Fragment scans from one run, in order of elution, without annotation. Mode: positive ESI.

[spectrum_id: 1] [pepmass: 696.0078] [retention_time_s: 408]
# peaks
99.073,"24"
115.109,"20"
117.088,"22"
173.150,"50"
175.133,"17"
185.133,"52"
186.120,"37"
214.157,"32"
235.160,"24"
272.698,"31"
331.230,"29"
331.726,"23"
409.271,"30"
429.283,"21"
438.799,"17"
564.406,"21"
693.617,"19"
696.004,"100"
$$$$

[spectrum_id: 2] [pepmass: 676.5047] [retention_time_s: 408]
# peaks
101.090,"4"
115.071,"6"
115.108,"29"
117.087,"55"
157.136,"3"
173.150,"28"
174.150,"5"
175.131,"36"
203.162,"7"
231.193,"7"
233.173,"15"
289.235,"3"
337.105,"51"
338.110,"8"
365.135,"100"
366.140,"14"
367.140,"4"
639.452,"4"
$$$$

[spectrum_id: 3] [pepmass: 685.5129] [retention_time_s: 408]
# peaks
81.024,"19"
108.080,"21"
115.108,"28"
117.085,"24"
137.105,"14"
157.114,"9"
173.153,"100"
175.131,"34"
185.133,"33"
214.154,"46"
231.198,"12"
233.175,"36"
243.172,"16"
272.195,"14"
289.239,"19"
407.299,"8"
487.329,"9"
682.544,"8"
$$$$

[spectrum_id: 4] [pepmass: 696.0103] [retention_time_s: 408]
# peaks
115.108,"100"
173.152,"41"
183.050,"40"
185.129,"64"
214.214,"40"
252.189,"38"
267.176,"40"
301.211,"39"
365.142,"41"
387.267,"46"
438.791,"55"
447.295,"39"
505.330,"39"
687.486,"40"
690.269,"46"
693.133,"46"
693.598,"51"
694.458,"48"
$$$$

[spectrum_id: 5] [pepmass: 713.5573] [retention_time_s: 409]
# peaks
117.084,"11"
137.103,"6"
166.126,"7"
173.149,"9"
215.149,"7"
231.135,"6"
233.169,"8"
259.863,"9"
283.142,"6"
300.961,"6"
321.160,"7"
335.725,"6"
443.860,"7"
622.421,"7"
710.131,"11"
711.458,"6"
711.572,"18"
713.556,"100"
$$$$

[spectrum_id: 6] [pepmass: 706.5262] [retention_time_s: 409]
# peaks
108.080,"6"
115.105,"5"
117.085,"8"
118.083,"7"
173.130,"5"
173.150,"8"
175.133,"8"
203.168,"8"
206.135,"6"
227.202,"6"
233.179,"8"
244.171,"6"
365.135,"100"
366.139,"15"
447.295,"7"
467.220,"6"
562.858,"6"
704.484,"7"
$$$$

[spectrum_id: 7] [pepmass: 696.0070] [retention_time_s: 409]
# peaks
115.108,"43"
185.136,"51"
227.197,"55"
233.171,"52"
243.180,"31"
255.157,"34"
272.705,"30"
303.208,"38"
337.105,"43"
353.161,"34"
438.288,"31"
447.292,"44"
458.317,"34"
467.312,"33"
496.326,"29"
693.566,"32"
693.606,"41"
696.002,"100"
$$$$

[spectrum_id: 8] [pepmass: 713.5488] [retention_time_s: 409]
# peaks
108.085,"5"
115.071,"4"
115.108,"5"
139.076,"4"
161.108,"5"
173.153,"4"
227.199,"6"
243.178,"10"
275.133,"5"
374.251,"5"
405.336,"5"
531.505,"4"
559.404,"5"
577.211,"5"
709.608,"7"
711.570,"11"
711.717,"5"
713.551,"100"
$$$$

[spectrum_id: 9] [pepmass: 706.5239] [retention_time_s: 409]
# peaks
117.085,"9"
135.118,"7"
137.105,"8"
173.152,"8"
175.132,"22"
186.126,"10"
195.151,"8"
227.194,"12"
228.202,"7"
231.028,"7"
261.134,"10"
283.266,"14"
284.258,"13"
365.134,"100"
366.145,"20"
518.939,"9"
703.508,"10"
704.418,"13"
$$$$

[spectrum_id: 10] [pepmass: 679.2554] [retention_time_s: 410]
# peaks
99.077,"4"
101.091,"6"
108.081,"4"
115.070,"7"
115.109,"10"
117.087,"22"
173.153,"16"
175.132,"10"
227.201,"8"
233.169,"8"
234.178,"4"
337.103,"47"
338.109,"9"
349.255,"5"
365.135,"100"
366.136,"26"
677.449,"4"
677.541,"6"
$$$$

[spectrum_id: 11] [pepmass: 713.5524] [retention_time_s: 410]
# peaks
101.094,"8"
117.086,"24"
155.082,"10"
173.154,"10"
234.177,"10"
257.213,"8"
347.276,"7"
372.203,"12"
433.986,"7"
447.289,"8"
710.233,"7"
710.588,"9"
710.845,"9"
711.138,"9"
711.393,"7"
711.498,"9"
711.566,"8"
713.558,"100"
$$$$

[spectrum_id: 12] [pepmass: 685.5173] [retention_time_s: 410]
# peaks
81.025,"32"
87.042,"20"
101.091,"24"
115.109,"51"
117.088,"81"
137.104,"27"
166.126,"36"
173.152,"100"
175.129,"79"
185.132,"66"
214.153,"55"
231.189,"24"
233.174,"61"
243.175,"57"
252.193,"19"
272.200,"44"
291.220,"20"
347.274,"21"
$$$$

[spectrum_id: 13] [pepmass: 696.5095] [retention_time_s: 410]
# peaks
81.029,"54"
115.110,"100"
117.087,"63"
227.201,"41"
244.168,"55"
306.217,"57"
331.231,"60"
407.372,"47"
438.288,"66"
447.294,"47"
466.301,"55"
496.330,"45"
496.831,"46"
590.177,"47"
693.560,"45"
693.620,"47"
694.576,"72"
694.619,"95"
$$$$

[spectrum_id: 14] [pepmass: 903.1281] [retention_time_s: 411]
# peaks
87.046,"6"
133.078,"7"
185.115,"6"
186.128,"6"
187.143,"5"
418.789,"5"
505.332,"7"
727.462,"5"
858.595,"5"
899.624,"24"
899.955,"15"
900.151,"18"
900.284,"9"
900.624,"15"
900.689,"11"
901.154,"6"
901.613,"66"
903.123,"100"
$$$$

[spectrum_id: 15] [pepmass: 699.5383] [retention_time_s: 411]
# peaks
81.029,"10"
115.109,"10"
117.084,"9"
157.120,"8"
231.196,"10"
243.179,"10"
244.169,"10"
273.187,"9"
288.841,"9"
351.217,"9"
443.262,"8"
467.317,"13"
496.322,"6"
685.872,"7"
696.022,"14"
696.505,"15"
697.569,"12"
699.537,"100"
$$$$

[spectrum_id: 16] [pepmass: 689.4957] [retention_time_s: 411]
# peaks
99.077,"27"
115.109,"49"
116.108,"23"
117.087,"40"
137.103,"33"
173.149,"47"
175.134,"38"
185.132,"29"
195.149,"18"
214.155,"22"
233.178,"19"
243.177,"45"
244.169,"18"
253.842,"17"
272.197,"30"
301.720,"22"
330.236,"19"
689.497,"100"
$$$$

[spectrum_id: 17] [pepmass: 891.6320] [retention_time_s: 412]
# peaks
99.075,"54"
115.071,"29"
117.087,"31"
157.119,"26"
175.131,"30"
185.115,"30"
233.173,"27"
244.167,"37"
273.192,"45"
387.237,"29"
389.248,"24"
429.090,"29"
505.354,"31"
679.458,"24"
887.602,"46"
888.097,"100"
888.602,"92"
889.109,"29"
$$$$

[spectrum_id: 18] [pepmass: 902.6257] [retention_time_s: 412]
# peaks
175.130,"6"
176.980,"3"
206.137,"3"
369.248,"3"
369.757,"4"
371.796,"4"
563.372,"4"
592.759,"3"
737.509,"4"
745.871,"11"
829.457,"3"
853.590,"3"
899.651,"7"
899.953,"4"
900.153,"6"
900.291,"5"
900.641,"14"
902.620,"100"
$$$$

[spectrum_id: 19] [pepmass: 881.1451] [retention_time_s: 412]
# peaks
87.038,"30"
99.074,"39"
101.093,"36"
108.084,"41"
115.071,"46"
117.088,"65"
137.103,"23"
157.115,"33"
159.135,"32"
166.128,"25"
175.130,"100"
176.134,"23"
195.148,"38"
233.172,"52"
262.196,"23"
291.223,"16"
349.265,"18"
483.364,"18"
$$$$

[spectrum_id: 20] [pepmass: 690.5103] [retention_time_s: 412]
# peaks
81.024,"27"
99.074,"23"
101.086,"21"
108.084,"37"
115.109,"36"
117.085,"23"
173.152,"100"
175.127,"30"
185.141,"25"
186.122,"36"
214.155,"77"
227.199,"62"
243.177,"50"
291.203,"27"
301.728,"21"
371.234,"28"
429.281,"22"
461.277,"33"
$$$$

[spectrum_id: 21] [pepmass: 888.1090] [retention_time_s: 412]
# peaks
157.119,"43"
175.129,"27"
186.123,"22"
215.144,"24"
272.180,"28"
273.187,"31"
301.197,"34"
302.209,"39"
389.258,"28"
447.293,"43"
505.337,"30"
563.380,"36"
617.386,"22"
619.377,"20"
797.533,"22"
851.568,"23"
853.590,"27"
888.101,"100"
$$$$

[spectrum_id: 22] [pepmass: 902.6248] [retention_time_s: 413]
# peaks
117.089,"2"
175.129,"2"
215.144,"4"
233.190,"2"
244.164,"3"
447.301,"2"
563.371,"2"
651.455,"2"
679.464,"2"
892.127,"3"
899.134,"3"
899.631,"6"
899.957,"5"
900.143,"12"
900.268,"4"
900.633,"12"
900.755,"2"
902.621,"100"
$$$$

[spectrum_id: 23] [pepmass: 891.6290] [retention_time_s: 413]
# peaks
115.072,"32"
186.123,"37"
215.144,"33"
233.173,"37"
235.163,"18"
244.165,"29"
273.182,"18"
302.206,"34"
445.280,"18"
505.324,"23"
621.407,"18"
679.460,"20"
795.550,"29"
853.563,"21"
887.599,"66"
888.099,"100"
888.598,"42"
889.095,"34"
$$$$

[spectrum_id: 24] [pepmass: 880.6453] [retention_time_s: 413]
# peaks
99.075,"49"
101.091,"47"
108.080,"45"
115.074,"31"
117.087,"46"
137.104,"69"
157.120,"45"
166.127,"61"
175.130,"66"
204.154,"58"
217.105,"35"
224.175,"31"
233.175,"100"
251.177,"29"
262.194,"40"
291.215,"62"
320.234,"31"
367.272,"29"
$$$$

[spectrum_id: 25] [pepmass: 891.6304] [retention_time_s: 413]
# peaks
117.087,"38"
175.132,"31"
186.122,"50"
215.145,"45"
233.172,"36"
244.166,"52"
273.186,"84"
302.207,"54"
331.227,"35"
505.335,"33"
621.417,"31"
679.467,"29"
737.500,"30"
795.536,"39"
887.597,"43"
888.100,"100"
888.603,"69"
889.104,"42"
$$$$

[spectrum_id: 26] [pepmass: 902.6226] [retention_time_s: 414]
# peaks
99.077,"3"
117.089,"3"
244.165,"2"
342.756,"3"
418.300,"2"
563.384,"2"
621.424,"2"
679.470,"3"
737.494,"2"
854.669,"2"
899.621,"3"
899.659,"3"
899.725,"2"
899.965,"2"
900.146,"7"
900.297,"2"
900.639,"7"
902.620,"100"
$$$$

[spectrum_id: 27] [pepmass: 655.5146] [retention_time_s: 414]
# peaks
149.126,"3"
178.165,"3"
195.807,"4"
200.174,"3"
333.239,"4"
337.101,"37"
338.045,"4"
338.109,"40"
365.140,"4"
391.203,"5"
416.183,"4"
423.321,"3"
438.394,"3"
476.409,"3"
492.126,"3"
604.054,"3"
652.598,"7"
655.513,"100"
$$$$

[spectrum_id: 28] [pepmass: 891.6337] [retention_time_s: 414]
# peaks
99.077,"25"
101.092,"57"
117.088,"59"
175.133,"48"
186.121,"38"
215.144,"57"
233.175,"33"
244.166,"58"
273.187,"76"
302.206,"29"
418.293,"29"
447.295,"42"
621.417,"40"
679.463,"42"
887.597,"74"
888.100,"100"
888.605,"76"
889.105,"29"
$$$$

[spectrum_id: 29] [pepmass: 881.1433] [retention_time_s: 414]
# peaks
87.037,"18"
99.076,"33"
108.081,"25"
115.069,"38"
117.086,"83"
137.104,"46"
157.120,"41"
159.137,"25"
166.128,"38"
175.130,"82"
195.153,"23"
204.153,"63"
233.173,"100"
234.176,"18"
262.194,"51"
291.217,"53"
300.223,"19"
657.473,"19"
$$$$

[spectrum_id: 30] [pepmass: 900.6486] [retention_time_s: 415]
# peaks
87.039,"31"
117.088,"24"
215.140,"53"
215.164,"29"
244.167,"23"
273.188,"28"
387.224,"24"
389.243,"25"
505.339,"28"
621.422,"27"
680.485,"30"
737.533,"33"
738.490,"32"
795.531,"27"
853.591,"51"
897.671,"25"
898.654,"27"
900.641,"100"
$$$$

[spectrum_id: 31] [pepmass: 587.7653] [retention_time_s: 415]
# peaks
87.041,"12"
97.063,"8"
99.075,"22"
108.084,"69"
115.071,"9"
117.088,"100"
137.103,"15"
157.123,"21"
166.124,"29"
175.130,"55"
195.149,"12"
233.174,"29"
271.207,"10"
483.347,"10"
558.022,"25"
559.006,"10"
585.472,"12"
586.050,"52"
$$$$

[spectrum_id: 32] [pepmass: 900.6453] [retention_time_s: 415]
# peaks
99.077,"25"
117.088,"38"
157.103,"18"
159.135,"21"
185.115,"16"
186.123,"17"
389.254,"36"
447.295,"25"
476.864,"17"
563.377,"34"
621.419,"30"
679.459,"27"
680.438,"17"
737.508,"24"
738.505,"16"
795.534,"24"
891.637,"22"
900.654,"100"
$$$$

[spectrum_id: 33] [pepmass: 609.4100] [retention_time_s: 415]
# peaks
117.087,"12"
174.070,"11"
175.091,"8"
193.106,"8"
203.093,"22"
213.117,"16"
213.784,"8"
232.112,"10"
233.140,"11"
261.134,"15"
310.325,"11"
319.165,"9"
329.181,"13"
389.254,"12"
545.437,"8"
606.428,"9"
607.410,"10"
609.411,"100"
$$$$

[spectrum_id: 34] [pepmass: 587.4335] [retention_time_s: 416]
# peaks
99.074,"21"
101.091,"15"
108.081,"87"
115.074,"17"
117.088,"100"
137.105,"70"
157.118,"16"
166.126,"48"
167.129,"14"
175.131,"34"
227.202,"35"
232.988,"11"
233.175,"38"
311.176,"11"
349.255,"12"
558.020,"51"
585.072,"13"
585.311,"13"
$$$$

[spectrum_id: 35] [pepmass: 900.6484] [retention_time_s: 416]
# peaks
157.097,"25"
206.136,"27"
302.212,"22"
331.231,"21"
389.260,"20"
447.290,"30"
496.337,"19"
505.332,"52"
563.383,"19"
621.412,"48"
679.457,"23"
680.469,"31"
737.501,"46"
795.541,"19"
895.741,"28"
897.683,"21"
898.643,"26"
900.651,"100"
$$$$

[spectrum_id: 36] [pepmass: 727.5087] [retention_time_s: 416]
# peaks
120.960,"4"
192.034,"5"
204.146,"5"
233.176,"7"
243.171,"5"
337.112,"6"
429.363,"5"
553.340,"6"
608.365,"6"
663.474,"6"
664.458,"7"
685.430,"5"
686.440,"9"
725.034,"7"
725.515,"11"
725.559,"37"
725.824,"5"
727.506,"100"
$$$$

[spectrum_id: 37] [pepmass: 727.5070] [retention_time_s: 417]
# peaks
133.083,"4"
173.153,"9"
175.119,"3"
195.146,"4"
196.040,"3"
219.796,"4"
249.074,"3"
273.179,"4"
290.156,"4"
338.106,"3"
365.145,"3"
383.207,"4"
411.369,"4"
552.333,"4"
725.026,"13"
725.403,"5"
725.570,"19"
727.507,"100"
$$$$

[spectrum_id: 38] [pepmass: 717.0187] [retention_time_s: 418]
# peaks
81.026,"19"
115.108,"92"
117.086,"37"
173.149,"56"
174.153,"16"
175.137,"27"
185.135,"100"
214.154,"95"
231.195,"46"
233.173,"19"
243.171,"43"
272.195,"22"
291.212,"16"
301.209,"17"
301.718,"23"
429.287,"34"
600.928,"17"
663.460,"34"
$$$$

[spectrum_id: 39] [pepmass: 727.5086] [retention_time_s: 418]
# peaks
115.107,"4"
243.158,"3"
243.175,"4"
301.178,"3"
551.326,"4"
608.404,"4"
622.056,"4"
664.467,"4"
665.455,"3"
685.436,"10"
724.594,"3"
725.010,"6"
725.041,"6"
725.166,"4"
725.515,"7"
725.589,"8"
725.850,"3"
727.505,"100"
$$$$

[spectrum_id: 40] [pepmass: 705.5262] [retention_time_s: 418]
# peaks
115.070,"14"
115.106,"35"
117.087,"44"
118.087,"11"
166.124,"8"
173.151,"49"
175.130,"20"
195.148,"12"
231.203,"10"
233.174,"24"
234.183,"9"
261.118,"10"
282.690,"9"
291.207,"9"
349.267,"8"
365.137,"100"
366.136,"25"
703.515,"13"
$$$$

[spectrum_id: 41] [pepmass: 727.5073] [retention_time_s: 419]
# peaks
115.107,"5"
135.117,"2"
173.152,"3"
174.152,"3"
272.193,"3"
302.108,"2"
309.282,"2"
495.273,"3"
552.339,"3"
609.409,"3"
664.467,"4"
665.454,"5"
685.437,"3"
686.451,"2"
725.037,"4"
725.536,"12"
725.596,"9"
727.509,"100"
$$$$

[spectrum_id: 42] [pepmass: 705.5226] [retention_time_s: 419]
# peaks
101.089,"13"
115.108,"31"
116.111,"9"
117.088,"51"
118.085,"6"
159.135,"7"
173.151,"40"
174.153,"6"
175.130,"31"
203.160,"22"
215.152,"7"
233.178,"20"
235.184,"6"
365.136,"100"
366.135,"18"
427.331,"7"
618.402,"6"
703.514,"10"
$$$$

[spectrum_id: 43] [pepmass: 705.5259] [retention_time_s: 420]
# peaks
115.108,"41"
117.088,"33"
173.149,"29"
174.145,"9"
174.165,"5"
175.133,"31"
231.193,"5"
233.176,"22"
291.221,"6"
308.166,"6"
309.226,"5"
319.171,"5"
349.261,"6"
365.136,"100"
366.143,"12"
407.308,"5"
422.434,"6"
428.289,"6"
$$$$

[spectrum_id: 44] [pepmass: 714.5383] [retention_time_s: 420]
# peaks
101.091,"16"
115.108,"68"
117.087,"33"
173.149,"100"
185.132,"49"
187.130,"14"
214.153,"68"
215.147,"35"
231.195,"29"
232.200,"18"
233.175,"20"
243.174,"32"
272.195,"32"
301.222,"25"
359.759,"14"
429.284,"14"
445.314,"19"
712.480,"22"
$$$$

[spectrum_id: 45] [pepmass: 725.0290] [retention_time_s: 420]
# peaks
173.154,"12"
214.155,"23"
272.198,"19"
301.221,"12"
309.287,"15"
495.264,"25"
551.330,"29"
552.329,"32"
607.397,"52"
608.399,"15"
622.030,"15"
661.443,"15"
663.452,"100"
664.462,"84"
665.459,"23"
683.979,"12"
686.425,"22"
725.031,"21"
$$$$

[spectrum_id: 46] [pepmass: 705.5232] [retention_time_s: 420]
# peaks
99.076,"13"
115.109,"52"
117.087,"44"
166.121,"7"
173.151,"41"
174.141,"8"
175.132,"38"
176.135,"12"
203.163,"6"
223.060,"8"
231.193,"7"
233.173,"21"
307.321,"6"
309.277,"7"
347.251,"6"
349.260,"9"
365.136,"100"
366.140,"16"
$$$$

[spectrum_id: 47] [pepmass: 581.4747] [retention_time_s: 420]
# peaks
115.960,"4"
117.082,"4"
141.092,"4"
195.100,"4"
221.119,"4"
252.132,"4"
311.318,"4"
411.344,"4"
522.461,"4"
558.009,"6"
562.512,"4"
563.490,"4"
578.665,"10"
579.345,"6"
579.491,"6"
579.548,"4"
579.670,"7"
581.475,"100"
$$$$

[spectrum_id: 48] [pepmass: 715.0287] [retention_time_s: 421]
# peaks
81.026,"34"
115.067,"11"
115.108,"31"
117.089,"21"
173.152,"100"
175.130,"24"
185.136,"47"
214.154,"42"
231.196,"16"
232.195,"10"
233.174,"15"
243.182,"25"
272.198,"13"
301.218,"23"
311.225,"12"
371.253,"16"
429.285,"11"
659.461,"10"
$$$$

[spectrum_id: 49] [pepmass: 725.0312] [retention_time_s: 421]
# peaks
173.149,"20"
214.154,"22"
243.176,"21"
271.052,"15"
289.237,"17"
301.216,"22"
371.197,"15"
412.371,"15"
495.269,"17"
500.253,"15"
551.331,"30"
552.319,"17"
607.388,"28"
609.411,"20"
663.453,"100"
664.457,"50"
685.430,"29"
717.015,"17"
$$$$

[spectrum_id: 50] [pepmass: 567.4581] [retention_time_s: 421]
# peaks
95.081,"4"
123.037,"9"
203.098,"4"
270.718,"4"
279.222,"4"
282.280,"10"
284.285,"4"
310.310,"4"
310.331,"7"
327.336,"7"
338.113,"4"
355.107,"4"
370.980,"6"
477.226,"4"
542.385,"5"
564.633,"4"
565.566,"13"
567.459,"100"
$$$$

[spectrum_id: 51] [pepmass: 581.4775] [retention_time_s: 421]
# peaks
123.038,"4"
202.110,"6"
207.091,"4"
229.210,"5"
264.241,"4"
291.205,"7"
296.256,"5"
337.103,"7"
352.325,"5"
367.101,"5"
411.359,"23"
550.907,"6"
557.822,"5"
578.657,"17"
579.428,"9"
579.507,"6"
579.548,"6"
581.477,"100"
$$$$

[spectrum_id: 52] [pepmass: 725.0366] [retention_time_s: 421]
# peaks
117.085,"21"
173.163,"14"
214.153,"20"
215.145,"19"
231.192,"11"
273.027,"11"
301.213,"13"
308.120,"10"
407.222,"10"
484.375,"10"
551.327,"25"
607.393,"40"
608.385,"14"
663.453,"100"
664.460,"57"
685.437,"20"
701.034,"12"
717.016,"14"
$$$$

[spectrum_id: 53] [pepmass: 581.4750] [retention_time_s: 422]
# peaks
123.037,"4"
124.082,"8"
165.061,"4"
194.194,"4"
213.041,"4"
224.209,"4"
280.115,"4"
299.300,"6"
301.284,"4"
395.368,"12"
411.297,"5"
411.360,"13"
412.362,"12"
509.484,"5"
558.009,"4"
578.652,"13"
579.507,"9"
581.471,"100"
$$$$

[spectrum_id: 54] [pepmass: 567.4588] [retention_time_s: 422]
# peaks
123.087,"11"
195.073,"7"
209.118,"7"
268.138,"8"
282.276,"16"
283.210,"7"
295.153,"7"
299.310,"12"
310.309,"14"
315.119,"10"
331.144,"8"
371.224,"8"
414.225,"10"
521.031,"8"
565.342,"9"
565.512,"9"
565.557,"20"
567.458,"100"
$$$$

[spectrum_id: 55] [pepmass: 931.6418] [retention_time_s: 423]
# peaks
157.104,"6"
181.163,"6"
193.087,"6"
245.200,"7"
263.141,"6"
280.179,"7"
337.113,"5"
371.103,"6"
377.182,"7"
425.284,"6"
426.803,"5"
534.864,"7"
535.477,"5"
677.446,"7"
924.309,"6"
928.701,"8"
929.671,"12"
931.642,"100"
$$$$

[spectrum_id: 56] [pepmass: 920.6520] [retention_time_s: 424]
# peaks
117.088,"31"
159.136,"21"
175.129,"22"
185.114,"25"
186.123,"37"
214.137,"28"
215.146,"29"
244.163,"29"
272.179,"30"
273.193,"25"
331.232,"22"
389.270,"26"
447.293,"26"
506.340,"20"
916.627,"80"
917.123,"100"
917.620,"43"
918.124,"36"
$$$$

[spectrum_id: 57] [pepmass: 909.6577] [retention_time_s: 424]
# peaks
87.039,"23"
101.091,"32"
108.082,"13"
115.090,"12"
117.086,"32"
118.082,"11"
137.102,"19"
157.114,"13"
175.131,"100"
204.154,"28"
216.164,"12"
233.174,"41"
293.207,"17"
318.231,"12"
349.247,"17"
360.251,"12"
657.477,"12"
905.628,"18"
$$$$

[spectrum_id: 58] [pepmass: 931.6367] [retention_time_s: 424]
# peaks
115.073,"9"
235.162,"3"
244.168,"4"
245.171,"3"
372.095,"4"
389.243,"6"
443.236,"3"
503.321,"5"
523.457,"3"
573.900,"4"
679.476,"4"
737.502,"4"
909.435,"4"
928.160,"5"
928.653,"5"
929.173,"5"
929.662,"11"
931.640,"100"
$$$$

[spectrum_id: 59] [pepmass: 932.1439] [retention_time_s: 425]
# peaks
117.089,"9"
157.099,"5"
243.159,"4"
244.167,"4"
447.307,"4"
593.417,"3"
619.410,"5"
643.483,"4"
660.085,"4"
737.512,"4"
853.583,"4"
928.642,"4"
929.151,"7"
929.239,"5"
929.670,"7"
930.169,"7"
930.632,"40"
932.146,"100"
$$$$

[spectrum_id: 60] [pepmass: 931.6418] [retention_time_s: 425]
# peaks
87.039,"2"
99.077,"2"
101.090,"2"
117.088,"3"
159.135,"3"
175.131,"4"
186.120,"4"
273.191,"5"
374.253,"2"
447.297,"2"
678.449,"2"
928.158,"3"
928.666,"3"
929.162,"13"
929.311,"2"
929.665,"12"
930.044,"2"
931.645,"100"
$$$$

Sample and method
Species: Homo sapiens
Acquired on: maXis
Run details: material: skin; clinical group: healthy
Project: DrugMetabolism
